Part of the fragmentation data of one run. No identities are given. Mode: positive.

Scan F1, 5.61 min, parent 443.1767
233.076 ... 999
234.081 ... 194
371.008 ... 141
100.086 ... 131
179.001 ... 129
215.066 ... 117
261.111 ... 113
339.189 ... 106
271.068 ... 102
310.215 ... 102
163.076 ... 98
383.268 ... 98
405.188 ... 90
232.994 ... 84
235.100 ... 80
371.095 ... 78
207.036 ... 76
373.073 ... 66
314.032 ... 35

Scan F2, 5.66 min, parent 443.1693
233.082 ... 999
233.055 ... 200
234.083 ... 186
261.122 ... 109
259.021 ... 98
333.105 ... 90
261.080 ... 85
406.361 ... 83
315.121 ... 80
339.325 ... 75
232.062 ... 72
235.062 ... 72
355.388 ... 72
299.148 ... 66
397.170 ... 56
359.164 ... 50
399.085 ... 43
441.315 ... 43

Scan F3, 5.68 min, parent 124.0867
124.084 ... 999
123.073 ... 130

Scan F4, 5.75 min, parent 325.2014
325.202 ... 999
267.268 ... 180
211.096 ... 146
195.185 ... 141
278.201 ... 128
95.081 ... 121
246.217 ... 116
223.158 ... 108
167.143 ... 98
285.072 ... 90
306.207 ... 72

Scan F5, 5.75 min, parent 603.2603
365.139 ... 999
261.108 ... 402
366.141 ... 349
337.098 ... 167
80.950 ... 130
339.200 ... 114
138.082 ... 110
233.072 ... 105
263.115 ... 101
373.041 ... 101
217.055 ... 97
291.125 ... 95
391.831 ... 95
365.025 ... 94
366.063 ... 90
393.119 ... 90
394.977 ... 88
407.035 ... 88
367.123 ... 86
559.100 ... 86
491.189 ... 81
338.101 ... 79
314.109 ... 77
601.122 ... 72
491.144 ... 68
337.053 ... 66
564.175 ... 64
541.267 ... 62
569.067 ... 61
601.336 ... 59
536.076 ... 57
417.052 ... 55
507.122 ... 55
164.059 ... 53
581.196 ... 51
395.078 ... 46

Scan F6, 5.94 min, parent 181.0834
159.969 ... 999
131.975 ... 922
159.866 ... 753
177.982 ... 676
93.067 ... 615
139.961 ... 615

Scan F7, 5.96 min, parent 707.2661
365.133 ... 999
337.102 ... 118
366.148 ... 114
256.054 ... 57
367.109 ... 48
233.087 ... 43
395.065 ... 42
366.053 ... 40
259.072 ... 37
396.058 ... 35
607.961 ... 34
363.655 ... 32
163.079 ... 31
176.113 ... 31

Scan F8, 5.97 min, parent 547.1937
337.103 ... 999
338.108 ... 211
233.081 ... 153

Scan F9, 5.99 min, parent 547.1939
337.104 ... 999
338.108 ... 212
233.080 ... 141

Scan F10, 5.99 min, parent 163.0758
163.078 ... 999
105.036 ... 207
89.058 ... 124

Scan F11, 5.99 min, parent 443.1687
233.078 ... 999
114.094 ... 151
233.035 ... 134
234.090 ... 109
193.019 ... 104
261.115 ... 104
424.254 ... 98
259.027 ... 94
179.061 ... 92
311.039 ... 88
261.082 ... 84
295.205 ... 59
367.183 ... 56
418.947 ... 52
262.090 ... 46
283.136 ... 42
371.076 ... 42
252.978 ... 35

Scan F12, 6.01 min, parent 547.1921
337.104 ... 999
233.081 ... 164
337.054 ... 153
338.106 ... 146
233.045 ... 41

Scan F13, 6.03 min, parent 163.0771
163.077 ... 999
105.030 ... 238
105.006 ... 126

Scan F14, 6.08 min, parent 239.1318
163.077 ... 999
105.032 ... 502
164.067 ... 202
98.108 ... 164
163.019 ... 96
215.013 ... 86
96.086 ... 71
221.115 ... 55

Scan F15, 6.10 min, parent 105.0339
105.035 ... 999
104.992 ... 148
105.013 ... 124

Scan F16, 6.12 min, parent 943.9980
234.091 ... 999
350.222 ... 866
305.146 ... 764
107.046 ... 720
155.074 ... 705
558.324 ... 705
420.114 ... 691
623.398 ... 632
446.998 ... 617
438.014 ... 573
591.166 ... 558
431.264 ... 529
393.041 ... 455
245.139 ... 411
684.056 ... 411
338.109 ... 397
628.909 ... 367
292.945 ... 338
930.590 ... 338
942.079 ... 338
523.106 ... 323
567.203 ... 250
734.397 ... 235

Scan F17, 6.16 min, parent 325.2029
85.070 ... 999
265.258 ... 999
309.168 ... 999
265.232 ... 944
179.145 ... 890
217.804 ... 236

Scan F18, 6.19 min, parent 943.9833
943.985 ... 999
295.073 ... 138
508.079 ... 122
610.084 ... 109
270.126 ... 107
248.090 ... 100
221.119 ... 97
337.098 ... 91
237.121 ... 88
434.107 ... 86
666.929 ... 86
271.158 ... 82
284.942 ... 82
339.203 ... 79
311.173 ... 77
481.009 ... 70
395.359 ... 66
635.343 ... 66
490.271 ... 64
437.052 ... 61
569.367 ... 61
598.016 ... 61
338.198 ... 59
424.040 ... 59
310.174 ... 57
602.817 ... 57
733.165 ... 57
365.113 ... 50
288.031 ... 46
770.135 ... 45
383.150 ... 41
632.411 ... 41
801.183 ... 41
663.451 ... 30
931.365 ... 20

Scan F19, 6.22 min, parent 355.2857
331.310 ... 999
183.082 ... 953
133.883 ... 893
283.018 ... 893
160.991 ... 772
163.065 ... 726
150.061 ... 681
279.211 ... 681
331.267 ... 666
353.089 ... 530
158.956 ... 424
353.146 ... 424

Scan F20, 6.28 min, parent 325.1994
325.201 ... 999
140.107 ... 423
295.081 ... 410
283.269 ... 329
219.146 ... 297
141.166 ... 243
323.193 ... 243
115.069 ... 220
267.152 ... 216
107.090 ... 211
268.047 ... 211
128.108 ... 203
162.168 ... 162
300.059 ... 162
279.977 ... 122
265.241 ... 90
252.738 ... 50

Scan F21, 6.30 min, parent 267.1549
267.157 ... 999
248.176 ... 137
175.150 ... 113
245.059 ... 108
245.030 ... 98
265.251 ... 72

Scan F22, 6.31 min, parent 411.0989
149.067 ... 999
399.089 ... 941
130.040 ... 796
246.057 ... 695
409.221 ... 623
223.071 ... 579
231.024 ... 449
251.173 ... 405
285.068 ... 319
305.070 ... 174

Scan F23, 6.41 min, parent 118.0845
118.088 ... 999
118.061 ... 185

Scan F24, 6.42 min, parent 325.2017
325.206 ... 999
143.110 ... 215
136.117 ... 208
249.091 ... 183
178.979 ... 176
265.244 ... 160
267.217 ... 135
250.000 ... 118
190.129 ... 112
181.147 ... 109
248.227 ... 80
246.954 ... 58

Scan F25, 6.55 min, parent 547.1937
337.106 ... 999
338.104 ... 169
233.080 ... 125

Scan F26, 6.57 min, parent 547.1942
337.104 ... 999
338.108 ... 208
233.077 ... 201
339.107 ... 87

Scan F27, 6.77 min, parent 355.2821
355.279 ... 999
331.299 ... 254
331.281 ... 198
131.089 ... 156
132.081 ... 123
175.032 ... 98
333.293 ... 92
332.262 ... 86
234.087 ... 77
353.272 ... 77
335.302 ... 71
223.168 ... 61
332.311 ... 48
93.113 ... 35

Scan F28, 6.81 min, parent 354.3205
331.304 ... 999
332.299 ... 465
183.145 ... 396
338.342 ... 358
131.087 ... 339
308.010 ... 320
350.300 ... 308
331.021 ... 283
167.118 ... 276
188.091 ... 264
352.219 ... 264
286.097 ... 251
210.900 ... 232
271.196 ... 220
230.146 ... 207
349.313 ... 138
286.984 ... 101
293.090 ... 82
334.001 ... 75

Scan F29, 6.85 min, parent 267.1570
267.155 ... 999
185.156 ... 175
251.209 ... 167
85.101 ... 150
169.123 ... 132
83.088 ... 117
249.042 ... 115
223.189 ... 110
245.050 ... 105
154.893 ... 102
239.138 ... 95
249.130 ... 95
265.141 ... 95
265.266 ... 55

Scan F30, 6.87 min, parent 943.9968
943.989 ... 999
337.098 ... 242
326.035 ... 151
942.493 ... 117
612.259 ... 98
502.277 ... 72
509.109 ... 72
646.309 ... 72
244.824 ... 69
377.122 ... 64
688.340 ... 56
923.516 ... 56
627.002 ... 53
551.488 ... 50
122.854 ... 48
337.152 ... 48
781.370 ... 48

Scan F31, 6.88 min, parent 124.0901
124.088 ... 999
123.044 ... 101

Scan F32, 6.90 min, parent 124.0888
124.088 ... 999
95.086 ... 309
92.040 ... 76
92.055 ... 49

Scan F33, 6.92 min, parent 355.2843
331.308 ... 999
353.277 ... 454
131.053 ... 405
331.262 ... 313
193.107 ... 297
332.315 ... 270
233.039 ... 259
222.054 ... 243
322.187 ... 232
185.139 ... 227
129.090 ... 221
100.064 ... 216
332.271 ... 200
218.052 ... 194
163.071 ... 189
213.014 ... 189
329.295 ... 189
353.090 ... 184
353.026 ... 151
136.104 ... 97
313.282 ... 70

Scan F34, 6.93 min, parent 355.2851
355.289 ... 999
332.283 ... 258
331.312 ... 232
331.268 ... 157
121.054 ... 149
235.224 ... 149
137.093 ... 139
353.082 ... 139
263.093 ... 134
353.275 ... 116
266.235 ... 108
163.154 ... 103
295.269 ... 100
353.246 ... 100
349.277 ... 95
100.078 ... 93
222.052 ... 90
130.968 ... 46

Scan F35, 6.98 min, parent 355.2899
355.292 ... 999
331.290 ... 402
331.268 ... 273
353.187 ... 223
353.049 ... 219
332.298 ... 213
136.085 ... 186
218.076 ... 179
309.268 ... 175
331.234 ... 169
193.134 ... 165
313.309 ... 152
263.215 ... 135
240.007 ... 122
313.284 ... 122
117.072 ... 115
321.256 ... 115
191.969 ... 98
353.723 ... 98
353.264 ... 88
349.327 ... 81
179.137 ... 74
96.084 ... 71
304.195 ... 51

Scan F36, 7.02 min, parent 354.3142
313.286 ... 999
331.310 ... 910
135.087 ... 643
76.999 ... 633
230.051 ... 613
125.076 ... 584
239.205 ... 514
352.248 ... 465
314.283 ... 455
212.098 ... 406
352.215 ... 406
333.014 ... 396
332.296 ... 356
315.299 ... 336
331.274 ... 316
352.357 ... 287
352.181 ... 257
246.220 ... 178
351.875 ... 148

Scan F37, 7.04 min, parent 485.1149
485.111 ... 999
365.005 ... 228
233.081 ... 200
425.009 ... 171
224.054 ... 139
376.081 ... 136
360.437 ... 132
150.092 ... 121
348.957 ... 121
482.275 ... 78
444.280 ... 61
343.219 ... 43

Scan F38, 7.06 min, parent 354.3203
354.325 ... 999
331.301 ... 551
230.113 ... 373
212.091 ... 327
349.316 ... 287
332.309 ... 258
117.069 ... 195
175.138 ... 103
135.127 ... 92

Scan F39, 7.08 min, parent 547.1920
337.105 ... 999
338.101 ... 255
233.082 ... 165
337.022 ... 68
337.044 ... 68
233.058 ... 32

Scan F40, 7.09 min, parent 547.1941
337.105 ... 999
233.078 ... 213
338.112 ... 210
336.991 ... 35
339.112 ... 33

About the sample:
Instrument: maXis
Sample: run type: blank; method: reverse phase C18, positive ESI, maXis II
Title: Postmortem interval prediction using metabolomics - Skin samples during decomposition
